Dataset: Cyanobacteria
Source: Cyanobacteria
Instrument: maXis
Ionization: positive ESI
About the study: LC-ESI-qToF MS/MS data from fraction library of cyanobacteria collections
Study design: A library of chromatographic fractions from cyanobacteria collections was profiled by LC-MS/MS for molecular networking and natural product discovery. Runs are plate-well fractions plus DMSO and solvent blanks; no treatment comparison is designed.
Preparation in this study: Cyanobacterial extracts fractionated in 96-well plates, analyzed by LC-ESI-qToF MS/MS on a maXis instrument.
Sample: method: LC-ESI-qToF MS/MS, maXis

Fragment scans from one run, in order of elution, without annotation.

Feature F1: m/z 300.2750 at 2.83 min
300.2776 (100.0); 257.2498 (9.0); 212.9179 (7.4); 165.0913 (7.3); 223.0909 (6.8); 111.0436 (6.2); 212.1432 (5.2); 260.9807 (5.1); 264.0464 (5.1); 222.0102 (5.0); 213.0901 (4.9); 239.0531 (4.7); 140.1463 (4.6); 239.2399 (4.6); 258.0630 (4.5); 151.1127 (4.3); 195.1367 (4.3); 223.0553 (4.3)

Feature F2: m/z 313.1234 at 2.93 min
313.1265 (100.0); 135.0754 (14.6); 209.0721 (13.3); 251.1148 (10.3); 263.9829 (10.0); 153.0844 (9.8); 144.0338 (9.6); 128.0618 (9.4); 188.1278 (9.4); 226.1366 (9.2); 233.1033 (9.0); 236.1550 (8.9); 311.0424 (8.9); 137.0991 (8.7); 279.1676 (8.7); 287.9938 (8.7); 110.0664 (8.5); 186.0099 (8.5)

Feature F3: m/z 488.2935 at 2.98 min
488.2958 (100.0); 255.1195 (29.8); 258.1299 (11.2); 470.2737 (9.9); 408.9613 (9.1); 413.2645 (8.7); 166.0900 (7.8); 171.0826 (7.8); 180.0942 (7.0); 462.8738 (6.7); 49.9294 (6.6); 255.1614 (6.6); 174.0265 (6.2); 295.1969 (6.1); 408.4784 (6.1); 409.1464 (6.1); 431.2862 (6.1); 187.0508 (6.0)

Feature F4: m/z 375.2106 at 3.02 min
375.2130 (100.0); 357.2028 (47.0); 373.1992 (31.3); 359.2145 (17.4); 244.1239 (14.5); 243.9124 (12.6); 205.0970 (11.3); 280.8588 (11.0); 212.9203 (10.2); 299.1009 (9.6); 295.1897 (9.1); 330.1515 (9.1); 331.2554 (9.1); 174.0000 (8.9); 142.0743 (8.5); 358.2066 (8.5); 352.8979 (8.3); 370.0766 (8.3)

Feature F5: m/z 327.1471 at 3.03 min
327.1440 (100.0); 227.0842 (14.4); 167.0724 (10.5); 198.9134 (10.3); 242.9157 (9.6); 285.1410 (9.6); 109.0661 (9.2); 209.0781 (9.0); 250.1091 (9.0); 89.1107 (8.7); 120.8766 (8.7); 223.0980 (8.5); 253.1304 (8.5); 264.0825 (8.5); 293.0496 (8.5); 320.8835 (8.5); 127.0701 (8.3); 158.0982 (8.3)

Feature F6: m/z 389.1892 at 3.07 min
389.1915 (100.0); 387.1973 (39.6); 345.1677 (31.1); 313.0089 (15.0); 343.1456 (13.1); 373.2013 (12.9); 285.1416 (12.3); 117.0713 (11.9); 219.1058 (11.9); 242.9998 (11.3); 341.1223 (9.7); 261.0449 (9.0); 286.1574 (8.9); 347.1538 (8.7); 243.0494 (8.4); 146.0712 (8.3); 167.8569 (8.3); 231.9619 (8.1)

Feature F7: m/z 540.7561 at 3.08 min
540.7586 (100.0); 538.7648 (36.0); 520.7650 (23.9); 498.4998 (17.6); 512.7637 (15.0); 522.7563 (13.4); 431.8497 (13.1); 322.1831 (12.0); 63.9212 (11.5); 365.8546 (11.5); 385.8693 (11.3); 249.1459 (11.0); 523.7496 (11.0); 259.9270 (10.8); 199.0232 (10.1); 216.0015 (10.1); 395.2327 (10.1); 262.1555 (9.9)

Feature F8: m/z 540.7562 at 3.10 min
540.7604 (100.0); 538.7612 (47.0); 522.7468 (31.2); 520.7512 (26.5); 433.8518 (20.6); 357.8650 (18.9); 512.7742 (18.5); 510.7664 (17.3); 329.1075 (12.0); 408.8364 (10.6); 431.8405 (10.6); 387.8606 (10.5); 524.7531 (10.0); 539.2514 (10.0); 324.3336 (9.2); 376.1551 (8.9); 385.8615 (8.9); 200.1309 (8.6)

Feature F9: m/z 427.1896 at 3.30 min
427.1936 (100.0); 272.1131 (13.4); 165.0235 (12.6); 385.1476 (12.4); 377.9211 (12.2); 151.0072 (11.4); 360.8993 (11.4); 329.1724 (11.0); 396.4361 (11.0); 395.6716 (10.8); 117.0690 (10.4); 269.1524 (10.4); 349.1738 (10.4); 383.1490 (10.4); 208.1382 (10.2); 237.1018 (10.2); 364.9031 (10.2); 184.9659 (9.6)

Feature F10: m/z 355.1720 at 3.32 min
355.1729 (100.0); 353.1628 (12.6); 212.0937 (7.9); 155.0055 (7.8); 163.0720 (7.8); 300.9667 (7.3); 47.0115 (7.2); 227.0899 (7.2); 313.1301 (7.2); 187.1134 (7.0); 119.1391 (6.6); 123.0816 (6.5); 332.2238 (6.3); 100.9323 (6.1); 176.1043 (6.1); 125.1058 (6.0); 139.0189 (6.0); 178.8672 (5.9)

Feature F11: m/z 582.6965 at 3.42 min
554.6728 (100.0); 552.6759 (94.6); 582.7015 (39.6); 550.6768 (35.6); 553.6726 (13.6); 280.8661 (8.9); 510.6764 (8.9); 414.9358 (8.2); 447.7598 (8.1); 321.1406 (7.9); 580.0482 (7.9); 193.0873 (7.6); 226.0075 (7.6); 475.1450 (7.4); 232.9571 (7.3); 555.6825 (7.3); 244.9738 (7.0); 133.0991 (6.9)

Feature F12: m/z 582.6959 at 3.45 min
552.6725 (100.0); 554.6726 (89.1); 582.7024 (43.2); 550.6758 (28.0); 280.8652 (12.2); 553.6802 (10.6); 496.6909 (10.0); 510.6678 (8.4); 555.6707 (7.4); 551.6814 (6.9); 445.9544 (6.6); 172.8914 (5.3); 191.1094 (5.2); 212.1109 (5.1); 334.8316 (5.0); 474.7576 (5.0); 526.6810 (5.0); 228.0588 (4.9)

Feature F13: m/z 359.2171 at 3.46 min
359.2201 (100.0); 357.2021 (60.6); 280.8605 (55.3); 317.1371 (43.0); 341.2076 (42.0); 205.0836 (29.1); 282.8621 (28.6); 233.1182 (18.9); 200.9315 (15.8); 179.0776 (15.1); 231.0957 (14.9); 345.1656 (13.3); 259.1307 (13.1); 323.1971 (12.2); 113.0852 (11.5); 229.2327 (11.2); 318.1234 (10.0); 180.2087 (9.7)

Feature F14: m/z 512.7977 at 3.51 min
494.7923 (100.0); 496.7885 (60.7); 308.8597 (58.4); 492.7930 (42.9); 310.8556 (36.6); 495.7964 (35.2); 468.7998 (31.1); 466.7938 (25.5); 306.8575 (23.4); 453.7704 (22.7); 497.7841 (21.5); 449.7744 (20.2); 374.8510 (19.5); 451.7686 (16.2); 399.8559 (13.0); 453.8280 (12.3); 144.0552 (11.1); 372.8525 (11.1)

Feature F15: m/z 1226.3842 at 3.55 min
626.6913 (100.0); 624.6932 (86.1); 628.6885 (40.5); 622.6943 (29.1); 584.6942 (16.4); 572.6831 (13.5); 627.6909 (12.2); 629.6911 (12.2); 586.6974 (11.4); 625.6929 (10.4); 588.6952 (9.6); 644.7000 (8.2); 623.7007 (6.9); 570.6804 (6.2); 574.6784 (6.2); 642.7072 (5.6); 590.6921 (5.3); 576.6796 (5.0)

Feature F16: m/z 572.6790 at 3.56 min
572.6832 (100.0); 570.6851 (62.4); 552.6749 (24.7); 554.6745 (24.1); 463.7740 (17.7); 544.6848 (16.2); 465.7698 (15.7); 437.7700 (12.0); 542.6866 (11.2); 556.6683 (10.9); 546.6838 (8.3); 555.6780 (7.4); 524.7473 (7.2); 558.6624 (6.7); 547.6845 (5.7); 462.7603 (5.6); 570.7867 (5.1); 435.7683 (4.4)

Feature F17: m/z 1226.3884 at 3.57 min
624.6935 (100.0); 626.6911 (99.5); 628.6884 (65.4); 622.6938 (25.8); 622.8018 (15.5); 584.7047 (15.0); 627.6916 (14.6); 624.7974 (14.5); 586.6962 (14.0); 625.6924 (13.8); 574.6768 (12.1); 572.6788 (12.0); 588.6817 (10.1); 629.6871 (8.9); 644.6971 (8.9); 623.8021 (5.6); 573.6870 (5.0); 621.7365 (5.0)

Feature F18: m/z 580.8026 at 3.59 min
552.6739 (100.0); 550.6738 (47.0); 522.7495 (32.0); 303.1542 (19.4); 520.7489 (18.2); 521.7543 (17.3); 580.8082 (16.3); 524.6884 (15.9); 387.8524 (13.4); 554.6773 (13.4); 410.8311 (13.1); 538.7690 (11.7); 540.7570 (11.3); 249.0969 (10.4); 489.4774 (10.1); 383.8817 (9.9); 238.9985 (9.7); 340.1060 (9.5)

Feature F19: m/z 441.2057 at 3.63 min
441.2072 (100.0); 323.1961 (8.8); 337.1595 (8.6); 251.1244 (7.7); 228.0977 (6.6); 317.2113 (6.6); 340.8438 (6.1); 301.2114 (5.9); 227.1459 (5.7); 293.8577 (5.7); 375.1790 (5.7); 220.0391 (5.6); 255.1708 (5.6); 227.0876 (5.4); 233.0390 (5.4); 396.3964 (5.4); 137.0583 (5.3); 324.1506 (5.3)

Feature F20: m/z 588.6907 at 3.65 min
586.7007 (100.0); 554.6738 (69.2); 556.6700 (48.6); 588.6938 (38.2); 555.6750 (21.7); 558.6619 (10.2); 585.8073 (9.7); 524.7405 (9.3); 496.6543 (8.7); 557.6818 (8.0); 177.1437 (7.8); 526.7576 (7.6); 311.2419 (7.1); 218.0658 (6.9); 231.0350 (6.9); 586.7859 (6.9); 142.0815 (6.8); 181.0886 (6.8)

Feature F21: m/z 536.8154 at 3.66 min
534.8235 (100.0); 522.7523 (95.1); 520.7495 (88.7); 536.8187 (85.7); 474.7629 (67.0); 431.8485 (66.0); 510.7685 (64.1); 477.7660 (54.7); 492.7723 (49.3); 512.7654 (49.3); 476.7620 (43.8); 355.8637 (39.4); 383.8660 (37.4); 385.8644 (35.5); 464.7774 (34.5); 357.8672 (33.5); 494.7640 (32.5); 276.9436 (32.0)

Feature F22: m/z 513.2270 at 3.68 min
513.2297 (100.0); 213.0701 (16.7); 299.1160 (14.8); 281.0985 (13.5); 494.8012 (12.6); 195.0619 (9.4); 207.0027 (7.5); 220.9554 (7.5); 437.1881 (7.1); 468.3148 (6.9); 427.9283 (6.4); 238.1120 (6.3); 282.1050 (6.3); 486.8606 (6.3); 241.0748 (5.8); 292.1782 (5.8); 291.1109 (5.7); 299.0323 (5.7)

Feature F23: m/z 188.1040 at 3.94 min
188.1056 (100.0); 160.0754 (41.4); 145.0153 (8.8); 113.0300 (6.7); 169.0815 (5.7); 140.0414 (5.6); 129.0255 (5.4); 139.0446 (5.4); 141.0513 (5.3); 112.9750 (5.0); 142.0459 (5.0); 133.0554 (4.8); 136.0428 (4.7); 150.0646 (4.6); 159.0883 (4.4); 132.0437 (4.2); 141.9629 (4.2); 119.0217 (4.1)

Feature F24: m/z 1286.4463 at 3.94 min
652.7190 (100.0); 654.7233 (81.9); 656.7219 (63.1); 655.7220 (32.4); 657.7299 (31.3); 650.7200 (24.0); 659.7280 (21.5); 658.7154 (20.1); 653.7261 (14.0); 674.7231 (10.1); 1284.4573 (9.3); 359.2488 (8.7); 572.6784 (8.4); 378.1571 (7.6); 574.6791 (7.5); 652.8099 (7.5); 957.0437 (7.5); 395.1413 (7.3)

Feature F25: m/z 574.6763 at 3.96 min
572.6835 (100.0); 574.6835 (36.6); 554.6740 (33.9); 465.7667 (22.6); 556.6685 (20.0); 544.6879 (18.7); 467.7573 (14.5); 546.6883 (13.9); 555.6762 (9.3); 572.7764 (9.3); 557.6836 (9.1); 463.7685 (8.3); 357.8624 (7.7); 558.6932 (7.6); 466.7639 (7.5); 483.1660 (7.2); 358.8608 (6.5); 464.7657 (6.4)

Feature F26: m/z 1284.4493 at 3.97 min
654.7203 (100.0); 656.7208 (74.1); 652.7241 (55.6); 655.7214 (28.1); 650.7236 (17.4); 658.7138 (11.4); 653.7233 (9.9); 657.7174 (9.0); 616.7358 (8.7); 672.7551 (8.0); 618.7318 (7.8); 573.6860 (7.0); 359.2380 (6.9); 572.6826 (6.9); 584.7173 (6.7); 651.7367 (6.7); 444.0318 (6.3); 574.6758 (5.7)

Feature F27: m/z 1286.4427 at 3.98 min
654.7218 (100.0); 656.7219 (72.3); 652.7249 (56.4); 658.7198 (21.8); 655.7286 (20.1); 650.7220 (15.5); 657.7310 (14.9); 574.6819 (13.7); 653.7291 (12.1); 576.6697 (6.5); 659.7303 (6.5); 612.7275 (5.5); 614.7312 (5.0); 1286.4459 (4.7); 672.7300 (4.6)

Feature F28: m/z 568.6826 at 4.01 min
552.6707 (100.0); 554.6711 (87.2); 568.6870 (84.7); 463.7698 (78.2); 542.6868 (75.6); 550.6743 (45.1); 544.6893 (40.5); 461.7754 (36.0); 465.7679 (30.2); 356.8591 (27.0); 553.6829 (25.3); 540.6931 (20.3); 435.7840 (19.5); 354.8615 (13.0); 433.7865 (12.1); 510.6937 (12.1); 464.7552 (11.8); 382.8522 (10.9)

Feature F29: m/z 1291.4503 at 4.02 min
656.7209 (100.0); 654.7222 (98.3); 658.7183 (44.9); 655.7248 (33.0); 657.7186 (24.6); 652.7228 (22.0); 659.7278 (9.6); 653.7274 (9.5); 572.6808 (9.0); 573.6712 (4.8); 674.7274 (4.4)

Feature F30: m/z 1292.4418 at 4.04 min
656.7205 (100.0); 654.7210 (50.2); 658.7132 (49.2); 659.7174 (18.1); 657.7241 (14.0); 655.7234 (13.7); 652.7209 (12.4); 653.7258 (7.7); 614.7266 (6.9); 660.7147 (6.8); 656.8748 (6.4); 570.6748 (6.3); 571.6679 (6.1); 451.2866 (5.3); 576.6730 (5.3); 931.0477 (5.3); 644.5367 (5.1); 616.7444 (4.9)
